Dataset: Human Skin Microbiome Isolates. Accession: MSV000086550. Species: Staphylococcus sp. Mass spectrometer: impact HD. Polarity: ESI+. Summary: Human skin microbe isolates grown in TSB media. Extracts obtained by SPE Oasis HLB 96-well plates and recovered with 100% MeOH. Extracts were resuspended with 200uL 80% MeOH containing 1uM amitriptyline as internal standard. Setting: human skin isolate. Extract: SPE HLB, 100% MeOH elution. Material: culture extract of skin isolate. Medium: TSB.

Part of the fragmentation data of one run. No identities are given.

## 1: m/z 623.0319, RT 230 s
{"moz": [269.922,287.933,289.930,290.913,291.924,329.947,331.943,333.939,351.949,353.947,393.963,395.960,413.971,415.966,455.983,457.978,475.989,477.985,540.004,541.006,558.016,623.031], "I": [4.4,4.2,7.0,3.9,3.9,3.7,11.3,3.6,8.1,4.6,21.5,3.9,14.8,13.4,18.8,6.6,21.8,32.6,100.0,9.4,31.5,83.2]}

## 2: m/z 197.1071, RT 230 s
{"moz": [70.027,72.044,98.026,98.941,100.042,111.997,124.082,124.990,126.046,134.967,137.043,141.111,142.115,150.944,153.039,154.048,155.053,169.109,180.079,195.089,197.107], "I": [36.7,10.0,36.4,6.2,9.1,5.5,53.7,6.4,4.3,4.1,5.9,19.7,4.2,8.2,22.2,100.0,7.8,41.0,5.4,6.1,51.8]}

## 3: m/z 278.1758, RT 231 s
{"moz": [91.020,105.037,115.023,117.039,129.041,141.042,155.060,178.055,179.062,191.064,192.070,193.079,203.065,204.073,205.080,206.084,217.082,218.090,219.093,233.115,234.118,278.176], "I": [48.0,59.8,14.0,70.2,23.8,10.3,37.7,28.3,39.0,100.0,27.3,17.0,33.2,36.8,57.2,8.2,12.9,70.2,10.4,69.8,8.9,31.9]}

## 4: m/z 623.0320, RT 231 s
{"moz": [269.923,289.930,331.944,333.937,351.949,353.945,373.954,393.963,413.970,415.965,455.982,457.978,475.989,477.985,540.004,541.007,558.015,623.031], "I": [4.1,7.1,11.9,4.4,9.2,4.9,4.5,21.6,14.6,13.4,19.4,6.4,22.5,37.4,100.0,9.8,33.1,96.3]}

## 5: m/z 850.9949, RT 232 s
{"moz": [86.061,120.051,169.110,171.053,183.125,189.066,197.107,211.124,231.152,263.125,324.217,338.123,409.200,410.203,437.196,438.200,441.302,442.305,550.284,551.288,607.307,644.010], "I": [31.3,19.8,62.9,13.4,42.4,14.4,11.9,46.1,46.9,11.5,24.7,39.0,63.7,17.6,100.0,28.1,52.8,15.9,44.7,16.0,13.0,14.2]}

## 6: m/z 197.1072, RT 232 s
{"moz": [70.026,72.042,98.026,98.940,100.043,111.995,124.082,124.988,125.085,126.050,130.972,137.042,140.996,141.111,152.083,153.040,154.047,155.054,169.109,180.080,195.091,197.107], "I": [25.0,17.2,56.0,7.9,11.4,11.6,49.1,5.4,6.7,8.1,11.3,4.4,4.7,13.1,6.2,17.2,100.0,6.1,26.0,8.9,5.7,37.5]}

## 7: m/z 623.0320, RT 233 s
{"moz": [269.922,289.930,290.913,291.925,329.947,331.943,333.940,351.950,353.946,373.956,393.963,395.958,413.970,415.966,455.982,457.979,475.990,477.985,540.004,541.007,558.015,623.032], "I": [4.2,8.4,4.4,4.9,4.5,13.4,4.4,8.6,5.0,4.2,22.9,4.4,14.0,14.6,22.0,6.5,23.7,39.5,100.0,10.1,34.5,92.6]}

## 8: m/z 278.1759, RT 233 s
{"moz": [91.020,105.038,115.023,117.039,129.042,141.042,155.059,178.054,179.063,191.063,192.070,193.078,203.065,204.072,205.080,206.085,217.081,218.090,219.093,233.115,234.118,278.174], "I": [38.8,50.9,16.3,50.7,27.9,12.0,32.9,36.3,24.8,100.0,23.2,13.9,31.6,30.4,44.7,10.3,12.9,70.3,10.8,72.5,7.5,26.7]}

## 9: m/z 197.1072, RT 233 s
{"moz": [70.026,72.043,98.026,100.044,106.977,111.994,116.955,124.083,124.990,125.085,126.050,134.969,137.043,141.112,148.994,152.084,153.040,154.048,155.054,169.110,195.094,197.106], "I": [44.0,15.3,48.9,8.8,4.8,6.2,3.5,45.5,9.6,4.8,4.1,3.8,8.2,13.5,4.4,3.4,20.3,100.0,6.0,25.9,5.1,35.2]}

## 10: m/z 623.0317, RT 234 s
{"moz": [269.922,287.933,289.931,290.915,291.925,329.947,331.942,333.938,351.950,353.946,373.954,393.963,413.971,415.965,455.982,457.980,475.989,477.985,540.004,541.006,558.015,623.032], "I": [5.0,5.0,8.1,4.5,4.5,4.9,12.8,4.6,10.6,4.9,5.0,23.7,15.9,14.7,21.9,6.5,23.2,40.2,100.0,10.5,34.5,89.7]}

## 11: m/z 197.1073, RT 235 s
{"moz": [68.013,70.026,72.043,92.985,97.042,98.026,98.941,100.043,111.997,124.082,124.990,136.990,137.041,141.110,150.941,153.041,154.048,155.048,169.109,170.113,180.079,197.106], "I": [4.8,54.1,10.8,4.9,6.8,75.5,13.4,19.1,21.1,59.0,8.3,7.2,5.5,14.2,9.1,19.9,100.0,11.0,31.3,5.3,10.4,48.1]}

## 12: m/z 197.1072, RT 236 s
{"moz": [70.027,72.044,91.020,92.987,98.026,98.941,100.042,110.027,111.996,124.082,124.989,126.049,132.930,136.991,137.044,141.110,146.996,153.039,154.048,155.044,169.109,197.108], "I": [38.9,16.2,4.1,8.8,34.2,6.9,11.6,6.3,4.4,51.7,4.5,4.0,6.7,4.2,5.4,12.8,6.0,19.8,100.0,4.7,27.8,27.6]}

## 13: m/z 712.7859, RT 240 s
{"moz": [86.060,120.051,127.056,130.973,155.057,173.069,189.065,197.108,199.085,211.121,227.085,263.124,480.668,512.201,531.193,531.695,545.194,545.690,604.723,618.726,703.781,712.784], "I": [43.7,48.9,15.4,17.2,19.8,15.7,22.0,13.4,21.6,13.3,15.9,23.3,24.0,13.7,30.0,17.3,16.7,19.6,22.9,22.1,14.8,100.0]}

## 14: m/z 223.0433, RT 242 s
{"moz": [73.009,91.023,112.960,118.968,130.972,132.987,148.985,150.998,169.010,189.000,190.979,191.979,192.974,194.974,196.955,207.012,208.011,208.992,209.992,210.990,212.989,214.969], "I": [5.3,5.3,3.0,5.1,7.6,3.4,3.0,9.4,11.0,5.6,61.8,8.9,5.5,3.9,6.7,60.8,5.0,100.0,12.9,12.0,2.8,4.0]}

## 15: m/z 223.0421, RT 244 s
{"moz": [73.007,100.957,118.966,130.973,132.987,148.983,150.997,164.960,169.010,170.012,189.001,190.979,191.980,192.982,195.085,196.954,207.013,208.015,208.992,209.993,210.989,214.965], "I": [5.5,4.0,3.4,7.7,4.7,5.3,8.2,6.1,13.1,3.0,4.3,71.1,6.9,4.6,3.4,8.1,64.6,3.1,100.0,9.1,8.8,5.5]}

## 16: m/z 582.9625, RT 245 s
{"moz": [70.026,84.043,102.021,110.039,115.055,129.072,136.046,155.058,166.998,169.110,171.053,197.106,217.117,226.136,263.123,264.127,326.161,360.183,377.184,395.195,526.238,565.794], "I": [28.0,10.8,13.4,47.2,11.1,19.1,18.7,13.2,10.4,19.2,9.9,34.2,10.4,11.8,100.0,15.5,19.3,11.4,12.8,16.9,17.3,10.9]}

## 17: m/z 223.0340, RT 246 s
{"moz": [92.984,109.032,112.958,130.971,149.070,150.999,169.010,177.068,190.980,191.976,195.082,207.011,208.014,208.991,209.991,210.106], "I": [11.1,18.0,10.7,18.9,10.2,19.8,22.0,18.8,100.0,14.8,13.2,61.8,9.5,85.6,11.4,14.8]}

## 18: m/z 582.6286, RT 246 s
{"moz": [70.027,84.043,86.063,110.039,115.056,120.051,129.073,136.048,148.985,150.980,166.061,169.109,181.074,197.109,209.073,226.141,263.124,264.127,326.158,389.211,489.230,558.020], "I": [10.6,7.3,8.2,20.6,7.1,27.1,24.0,9.8,7.1,8.5,11.1,26.3,7.4,10.0,7.9,16.1,100.0,19.0,9.9,6.9,6.8,13.7]}

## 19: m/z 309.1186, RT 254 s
{"moz": [120.999,130.972,166.997,190.999,193.063,309.118], "I": [3.4,10.1,5.1,3.8,3.4,100.0]}

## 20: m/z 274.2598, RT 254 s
{"moz": [70.027,88.040,105.034,106.054,179.062,191.064,230.233,256.247,257.254,274.259], "I": [3.9,7.1,2.5,13.5,2.9,2.8,3.0,24.8,4.3,100.0]}

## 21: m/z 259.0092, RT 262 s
{"moz": [98.941,100.956,112.960,120.048,130.973,134.969,136.048,148.986,154.048,166.953,166.997,184.966,197.109,201.022], "I": [26.0,11.1,6.9,6.1,100.0,4.9,5.9,76.1,4.7,16.3,30.6,9.3,6.5,6.4]}

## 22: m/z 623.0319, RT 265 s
{"moz": [269.921,287.934,289.930,290.914,291.926,329.947,331.942,351.950,353.946,373.956,393.963,413.971,415.966,455.982,457.979,475.990,477.985,478.982,540.003,541.007,558.015,623.032], "I": [4.7,4.8,5.8,4.3,3.7,4.5,12.9,9.0,4.9,5.3,22.6,17.3,13.9,19.4,7.0,22.3,39.2,4.0,100.0,9.0,30.9,84.4]}

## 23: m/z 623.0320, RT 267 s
{"moz": [269.922,287.933,289.930,290.913,291.926,329.948,331.942,351.951,353.946,373.956,393.963,395.960,413.970,415.966,455.982,457.979,475.990,477.985,540.004,541.007,558.015,623.032], "I": [5.3,5.2,9.7,5.8,4.8,5.2,13.4,10.8,5.3,5.3,26.5,5.0,16.3,16.3,23.3,7.7,24.8,42.1,100.0,9.6,34.7,86.4]}

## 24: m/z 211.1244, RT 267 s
{"moz": [70.027,72.005,86.061,92.986,98.026,111.996,114.062,122.994,127.057,130.973,138.100,140.116,148.987,153.041,154.048,155.056,155.129,166.100,183.125,194.096,197.107,211.123], "I": [75.7,7.8,17.4,9.6,58.8,11.4,38.9,5.9,12.2,11.1,73.5,5.9,6.1,10.8,100.0,10.1,13.1,12.5,38.2,14.6,7.2,69.7]}

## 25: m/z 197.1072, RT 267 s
{"moz": [70.027,72.043,98.027,98.945,100.042,116.956,124.083,126.011,127.056,132.931,137.043,141.111,152.082,153.042,154.048,155.051,169.109,180.079,197.108], "I": [36.2,15.9,47.4,4.2,7.9,3.8,28.7,3.6,5.2,4.3,6.0,14.9,4.8,5.7,100.0,13.1,21.0,7.3,22.3]}

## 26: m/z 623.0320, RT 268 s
{"moz": [269.922,287.934,289.930,290.914,329.947,331.943,351.951,353.946,373.954,393.963,395.960,413.970,415.966,455.983,457.978,475.989,477.984,478.984,540.003,541.006,558.015,623.031], "I": [4.4,4.4,7.8,4.6,4.1,12.5,7.5,4.6,4.2,25.2,4.3,13.9,14.4,18.2,5.8,19.8,37.0,4.2,100.0,9.8,34.0,79.9]}

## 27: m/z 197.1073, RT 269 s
{"moz": [70.027,72.043,98.026,98.941,100.043,116.956,124.082,130.972,137.043,138.063,141.112,152.081,153.041,154.048,155.053,169.109,180.081,195.092,197.108], "I": [52.2,22.9,69.0,7.1,9.6,8.1,46.9,4.6,12.5,3.9,12.5,5.0,18.0,100.0,6.7,29.2,7.2,4.6,45.2]}

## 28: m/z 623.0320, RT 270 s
{"moz": [125.962,269.923,287.934,289.928,290.914,291.926,331.942,351.950,353.945,373.957,393.963,395.960,413.969,415.967,455.982,457.980,475.989,477.985,540.003,541.007,558.015,623.032], "I": [4.0,5.0,5.0,6.8,5.3,5.0,11.6,8.5,5.4,4.0,21.8,4.9,13.5,14.1,19.4,7.1,25.0,39.3,100.0,8.4,33.5,91.4]}

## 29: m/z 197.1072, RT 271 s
{"moz": [70.026,72.042,91.019,92.985,98.027,100.042,111.996,112.080,112.962,121.001,124.083,127.055,137.043,141.112,149.078,152.081,153.041,154.048,155.052,169.108,180.078,197.106], "I": [32.5,12.2,4.2,11.6,45.3,7.0,7.4,4.1,4.6,3.7,41.7,7.2,6.5,13.6,3.8,5.8,17.0,100.0,7.5,22.8,5.2,36.6]}

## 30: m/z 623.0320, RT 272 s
{"moz": [269.923,287.934,289.930,290.914,291.927,331.943,333.940,351.951,353.946,373.955,393.963,395.960,413.970,415.966,455.982,457.979,475.990,477.985,540.004,541.006,558.015,623.031], "I": [5.4,4.6,8.5,4.7,4.9,13.2,5.3,10.5,5.3,4.9,25.9,5.4,16.4,14.1,20.0,6.5,23.0,40.4,100.0,8.7,32.0,83.5]}

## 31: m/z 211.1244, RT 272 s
{"moz": [70.026,72.007,86.061,92.987,98.026,110.027,111.995,114.060,126.050,127.058,130.971,137.045,138.100,148.986,153.041,154.047,155.056,155.126,166.097,183.127,194.094,211.124], "I": [71.4,10.1,28.0,7.9,75.2,8.8,16.2,34.4,7.3,14.7,9.9,9.8,83.3,9.6,20.7,100.0,12.1,17.7,11.2,46.7,7.7,96.5]}

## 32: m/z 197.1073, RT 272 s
{"moz": [70.026,72.042,92.987,98.026,100.043,111.994,121.046,124.082,124.989,125.086,137.042,141.112,152.079,153.041,153.112,154.047,155.052,169.111,170.115,180.078,195.094,197.108], "I": [33.1,16.0,6.2,51.7,8.2,8.8,4.5,57.4,4.2,4.0,4.9,17.4,3.9,18.0,5.2,100.0,8.6,24.4,4.5,8.3,4.4,33.4]}

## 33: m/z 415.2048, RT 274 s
{"moz": [91.020,103.020,105.036,107.053,117.039,119.055,120.059,129.073,130.972,133.035,135.053,148.987], "I": [4.6,3.9,3.9,10.6,2.2,100.0,10.6,2.6,4.4,3.6,18.3,2.2]}

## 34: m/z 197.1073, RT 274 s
{"moz": [70.026,72.043,77.003,95.016,98.027,98.941,100.043,105.009,111.995,120.998,124.082,126.048,132.929,137.041,141.112,149.032,152.082,153.041,154.048,169.110,195.089,197.108], "I": [32.8,14.9,5.2,17.3,63.8,5.4,5.0,3.8,7.4,17.8,42.3,4.3,5.7,3.9,11.9,11.0,6.2,10.7,100.0,25.6,5.3,38.4]}

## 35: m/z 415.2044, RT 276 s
{"moz": [91.019,102.021,107.053,119.055,120.058,121.066,129.072,130.973,133.037,135.054,148.984,207.048,209.055,223.032], "I": [6.4,2.4,10.5,100.0,14.0,2.0,3.2,4.8,5.3,13.6,3.0,2.2,3.0,2.4]}

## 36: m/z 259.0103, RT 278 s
{"moz": [74.893,98.942,112.960,116.958,130.972,134.967,148.985,166.952,166.998,197.110,223.033], "I": [3.6,15.3,5.9,4.6,100.0,8.2,73.9,10.5,28.5,5.1,4.9]}

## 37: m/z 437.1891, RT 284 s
{"moz": [70.027,110.040,115.056,120.052,129.073,130.974,136.049,148.985,157.990,226.105,226.138,303.110,437.186], "I": [11.4,5.7,5.1,6.2,11.3,8.1,7.0,10.9,4.0,4.2,4.7,12.7,100.0]}

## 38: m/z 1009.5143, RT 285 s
{"moz": [133.032,184.089,212.084,213.086,247.089,299.120,326.134,327.119,328.118,344.146,345.148,378.087,525.162,530.223,624.232,644.265,645.264,743.334], "I": [2.2,3.4,17.5,3.2,7.0,4.1,4.1,20.2,3.1,100.0,19.9,6.4,6.8,2.2,3.1,6.1,2.6,2.4]}

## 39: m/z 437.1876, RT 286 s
{"moz": [110.038,120.048,130.976,136.049,138.099,148.986,197.108,248.124,254.132,303.108,344.185,437.186], "I": [9.7,5.3,5.9,6.1,7.3,6.6,7.4,5.2,5.1,12.6,5.3,100.0]}

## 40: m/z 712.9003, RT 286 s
{"moz": [86.061,129.073,159.065,176.014,187.123,199.159,201.102,203.064,219.060,229.099,231.062,247.058,258.094,275.193,284.148,286.126,300.145,302.103,318.100,385.195,417.137,433.133], "I": [67.2,63.7,20.4,42.9,24.6,28.4,58.9,20.4,19.3,28.0,100.0,52.8,30.3,19.5,32.8,32.6,15.5,35.1,24.7,14.9,31.7,26.1]}

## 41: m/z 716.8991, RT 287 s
{"moz": [86.060,129.075,176.015,189.066,201.103,219.060,226.102,229.101,231.061,247.058,249.055,258.091,284.148,286.125,300.142,302.102,318.102,369.133,385.199,417.133,433.131,482.219], "I": [62.4,51.8,100.0,15.2,74.0,39.6,17.5,39.8,54.8,95.0,13.9,14.4,25.9,30.4,17.6,31.9,27.1,20.9,17.4,22.8,52.3,16.0]}

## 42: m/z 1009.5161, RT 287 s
{"moz": [129.075,130.972,148.987,150.982,168.995,212.083,213.065,230.056,247.085,327.120,328.117,344.146,345.150,346.150,378.084,463.271,525.163,624.231,644.257,743.336], "I": [5.3,4.9,5.5,6.9,4.9,19.9,5.3,4.3,11.6,29.3,4.6,100.0,18.9,6.4,4.4,3.8,6.4,6.5,9.3,5.1]}

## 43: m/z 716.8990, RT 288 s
{"moz": [84.046,86.061,129.074,159.068,176.015,199.159,201.103,203.064,219.060,229.100,231.064,243.128,247.056,258.093,286.126,300.142,318.099,385.196,399.128,415.120,417.137,433.134], "I": [13.8,73.6,45.6,15.9,85.8,26.8,77.8,13.3,34.5,21.5,42.1,13.3,100.0,15.9,46.0,14.5,20.7,13.5,16.0,15.1,16.4,39.7]}

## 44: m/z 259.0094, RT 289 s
{"moz": [98.942,107.017,112.960,118.970,130.973,148.985,166.951,166.998,184.966,223.032], "I": [14.2,5.9,14.7,4.6,100.0,86.6,7.5,35.8,5.1,7.2]}

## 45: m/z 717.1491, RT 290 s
{"moz": [86.061,120.050,129.073,147.086,176.014,199.160,201.103,219.062,229.102,231.062,243.126,247.057,258.092,284.147,286.127,300.147,302.101,318.099,369.133,417.136,433.136,664.411], "I": [68.5,14.7,56.1,14.5,100.0,18.6,60.9,34.0,31.2,26.8,12.4,78.9,20.2,12.4,37.5,13.7,14.5,40.2,15.3,18.6,43.5,14.6]}

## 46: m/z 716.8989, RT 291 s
{"moz": [86.061,129.073,176.013,187.121,199.158,201.102,202.108,219.061,229.100,231.062,247.058,258.092,275.192,284.146,286.126,300.145,318.099,342.190,385.198,415.122,417.137,433.132], "I": [56.2,68.5,92.0,22.2,22.5,72.1,19.5,44.7,23.9,55.8,100.0,33.5,19.9,29.1,57.8,31.5,31.7,18.4,18.7,24.3,31.9,56.1]}

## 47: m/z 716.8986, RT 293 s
{"moz": [86.061,129.074,176.014,189.065,199.158,201.102,219.061,229.101,231.062,247.058,248.059,258.092,275.197,284.147,286.128,290.103,300.143,302.107,318.101,342.193,417.138,433.132], "I": [71.8,40.9,86.2,14.8,16.4,65.3,26.5,30.6,56.2,100.0,17.7,26.6,17.1,24.3,45.2,15.5,22.4,21.4,24.2,15.8,24.1,58.2]}

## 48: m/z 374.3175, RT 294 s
{"moz": [110.040,130.972,148.987,166.953,166.998,223.030,255.215,256.219,318.229], "I": [10.6,42.8,20.6,9.0,7.4,23.1,100.0,17.9,5.1]}

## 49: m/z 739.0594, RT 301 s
{"moz": [86.061,136.046,215.118,229.098,243.118,245.057,245.114,259.075,273.112,274.116,293.100,358.152,402.160,406.153,422.148,499.183,517.195,586.411,644.012,645.019,646.886,699.490], "I": [65.7,26.9,12.2,12.0,26.7,20.9,38.0,17.2,100.0,14.8,34.5,18.8,31.8,12.2,27.9,19.3,25.8,16.4,93.9,12.5,17.2,18.6]}

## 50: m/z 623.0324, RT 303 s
{"moz": [269.923,287.933,289.930,291.926,331.942,333.940,351.950,353.945,373.956,393.963,395.960,413.970,415.967,455.982,457.979,475.989,477.986,478.980,540.004,541.007,558.015,623.032], "I": [4.6,4.4,7.5,3.7,11.8,3.9,8.0,4.6,4.4,22.4,3.9,14.2,13.4,18.6,6.0,21.5,36.0,4.8,100.0,8.2,31.4,86.1]}

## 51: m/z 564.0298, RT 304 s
{"moz": [86.061,120.051,130.976,164.102,168.995,203.063,225.151,243.127,244.069,263.128,283.249,284.253,324.038,422.277,458.309,466.671,482.314,531.190,545.185,562.271,564.033], "I": [9.2,16.6,5.0,5.6,3.7,4.4,3.7,3.4,4.3,3.6,100.0,16.4,5.4,3.5,4.0,4.3,9.0,3.4,4.6,8.4,3.5]}

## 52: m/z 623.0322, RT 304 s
{"moz": [269.922,287.933,289.929,291.925,311.936,331.943,333.938,351.949,353.946,391.966,393.962,413.971,415.966,455.983,457.980,475.989,477.985,478.984,540.003,541.005,558.015,623.031], "I": [5.0,4.8,8.6,5.3,4.2,13.9,4.6,8.9,4.5,4.1,22.5,15.5,15.3,19.4,7.5,24.4,38.0,4.4,100.0,10.8,34.0,84.5]}

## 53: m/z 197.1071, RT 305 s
{"moz": [70.027,72.042,84.046,98.026,100.043,111.994,124.082,126.050,137.043,141.110,150.943,152.078,153.040,154.047,155.052,169.109,180.079,195.089,197.107], "I": [54.8,15.7,5.0,48.5,10.6,12.9,58.1,7.0,10.9,23.1,5.6,6.9,23.9,100.0,14.3,51.7,9.7,5.0,43.5]}

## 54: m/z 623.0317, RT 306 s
{"moz": [125.962,269.922,289.929,290.912,329.946,331.943,351.950,353.945,373.956,393.962,395.959,413.970,415.965,455.983,457.977,475.989,477.985,478.981,540.004,541.005,558.015,623.031], "I": [3.9,4.5,5.7,3.9,3.9,11.7,9.4,4.5,4.5,23.8,4.7,13.0,14.0,18.6,7.1,20.2,37.6,4.1,100.0,8.9,31.5,89.1]}

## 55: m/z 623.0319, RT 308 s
{"moz": [125.962,269.922,287.932,289.931,290.914,291.924,331.943,351.951,353.946,373.957,393.962,395.957,413.970,415.966,455.982,457.979,475.989,477.985,540.003,541.007,558.014,623.031], "I": [4.0,3.8,4.0,6.2,4.7,4.8,12.4,7.5,4.8,4.1,22.8,4.4,13.9,14.2,19.8,6.9,20.2,37.7,100.0,9.4,31.7,86.3]}

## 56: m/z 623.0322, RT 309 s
{"moz": [269.922,287.933,289.930,290.913,291.924,329.946,331.943,351.951,353.946,373.954,393.963,395.957,413.970,415.966,455.982,457.979,475.989,477.985,540.004,541.005,558.015,623.031], "I": [5.8,4.5,7.4,4.5,4.0,5.2,12.0,9.2,5.4,4.4,23.5,4.3,15.9,13.7,21.6,6.6,23.6,38.0,100.0,7.9,30.9,86.4]}

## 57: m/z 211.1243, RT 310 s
{"moz": [70.026,72.007,86.061,98.026,111.996,114.060,126.013,127.056,130.971,138.099,150.034,153.040,154.048,155.052,155.128,166.098,183.126,194.095,211.125], "I": [57.6,10.4,35.5,45.7,4.9,25.2,4.9,4.6,5.9,39.9,5.4,13.1,100.0,5.3,15.1,5.7,27.1,6.3,74.6]}

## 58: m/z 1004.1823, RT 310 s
{"moz": [120.051,184.085,212.083,230.061,247.086,327.120,328.122,344.083,344.146,345.149,346.153,362.092,509.166,510.170,530.214,608.240,609.245,644.262,645.267,743.334], "I": [2.9,4.2,18.1,3.1,6.9,20.0,2.4,2.5,100.0,14.8,2.4,3.0,10.0,2.8,2.1,4.9,2.3,8.3,2.7,3.1]}

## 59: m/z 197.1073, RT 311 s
{"moz": [70.027,72.044,98.027,100.041,123.059,124.082,126.050,127.055,132.932,141.115,152.081,153.040,154.048,155.050,169.109,180.077,195.089,197.106], "I": [34.6,13.3,62.5,14.4,4.8,57.9,5.8,4.5,4.8,8.1,5.4,16.2,100.0,8.1,13.6,5.8,6.2,48.1]}

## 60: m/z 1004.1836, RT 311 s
{"moz": [133.033,184.084,212.083,213.089,230.061,247.087,299.122,327.120,344.077,344.145,345.149,346.152,362.092,481.170,509.171,510.167,530.221,608.238,644.264,645.269,743.328,856.413], "I": [3.0,4.6,17.1,2.8,2.4,8.1,2.9,16.1,2.4,100.0,18.4,2.7,6.0,2.3,6.9,2.3,3.2,6.1,9.2,4.3,3.7,2.5]}

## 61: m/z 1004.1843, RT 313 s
{"moz": [120.050,133.032,184.086,212.083,247.088,299.126,326.133,327.118,328.121,344.085,344.146,345.149,346.151,362.095,509.164,510.175,530.213,608.240,644.263,743.341], "I": [3.0,3.0,2.9,16.5,8.8,2.2,3.0,15.9,2.2,4.0,100.0,22.0,2.6,5.2,9.9,2.8,2.4,6.6,10.4,3.3]}

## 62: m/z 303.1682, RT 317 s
{"moz": [74.989,104.950,118.968,120.984,136.980,138.981,138.995,152.977,153.980,154.993,170.990,171.990,203.071,219.072,221.083,237.077], "I": [7.7,8.6,8.1,54.0,56.4,5.1,8.5,62.2,5.5,48.2,100.0,6.6,11.6,7.3,8.6,11.1]}

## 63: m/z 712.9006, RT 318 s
{"moz": [86.061,129.074,176.013,187.122,199.159,201.103,229.100,231.062,232.065,247.057,258.092,274.106,284.147,286.128,300.141,302.104,318.100,342.197,399.126,417.138,433.131,530.227], "I": [60.0,37.4,29.1,16.4,16.7,61.8,37.9,100.0,14.5,41.4,27.0,16.9,21.1,18.2,20.5,48.6,13.4,14.3,22.5,50.7,16.4,21.7]}
